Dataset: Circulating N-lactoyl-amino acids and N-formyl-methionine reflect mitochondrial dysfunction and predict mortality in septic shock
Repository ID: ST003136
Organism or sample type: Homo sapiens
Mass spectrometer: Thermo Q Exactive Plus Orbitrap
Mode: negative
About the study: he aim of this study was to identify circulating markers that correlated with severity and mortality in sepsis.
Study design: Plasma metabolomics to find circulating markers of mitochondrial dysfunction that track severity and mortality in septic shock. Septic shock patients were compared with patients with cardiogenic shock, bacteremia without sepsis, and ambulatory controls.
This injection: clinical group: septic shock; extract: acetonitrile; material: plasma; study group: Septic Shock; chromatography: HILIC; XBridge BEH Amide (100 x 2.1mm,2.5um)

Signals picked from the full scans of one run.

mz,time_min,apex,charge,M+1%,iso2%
264.055,5.31,5.8e5,-,-,-
193.035,5.31,5.7e5,-,-,-
187.097,5.31,4.8e5,-,-,-
377.095,5.31,4.6e5,-,-,-
246.099,5.31,4.1e5,-,-,-
239.092,5.31,2.7e5,-,-,-
251.077,5.31,2.5e5,-,-,-
296.044,5.31,2.2e5,-,-,-
386.060,5.31,2.1e5,-,-,-
126.020,5.31,1.2e5,-,-,-
102.020,5.31,9.7e4,-,-,-
138.020,5.31,9.7e4,-,-,-
143.107,5.31,8.7e4,-,-,-
144.030,5.33,1.5e6,-,-,-
278.057,5.33,1.5e6,-,-,-
329.099,5.33,1.4e6,-,-,-
322.083,5.33,1.2e6,-,-,-
196.028,5.33,1.1e6,-,-,-
101.061,5.33,1.0e6,-,-,-
310.043,5.33,6.8e5,-,-,-
227.056,5.33,5.9e5,-,-,-
183.066,5.33,5.2e5,-,-,-
185.045,5.33,5.1e5,-,-,-
345.104,5.33,5.0e5,-,-,-
373.005,5.33,4.4e5,-,-,-
206.067,5.33,3.2e5,-,-,-
328.103,5.33,3.1e5,-,-,-
357.049,5.33,2.9e5,-,-,-
415.183,5.33,2.8e5,-,-,-
104.044,5.33,1.6e5,-,-,-
95.025,5.33,1.5e5,-,-,-
84.029,5.33,8.0e4,-,-,-
159.030,5.33,8.0e4,-,-,-
375.093,5.35,1.1e6,-,-,-
321.113,5.35,8.9e5,-,-,-
293.069,5.35,5.8e5,-,-,-
217.108,5.35,4.6e5,-,-,-
88.041,5.37,3.8e5,-,-,-
299.099,5.37,2.4e5,-,-,-
105.047,5.37,1.5e5,-,-,-
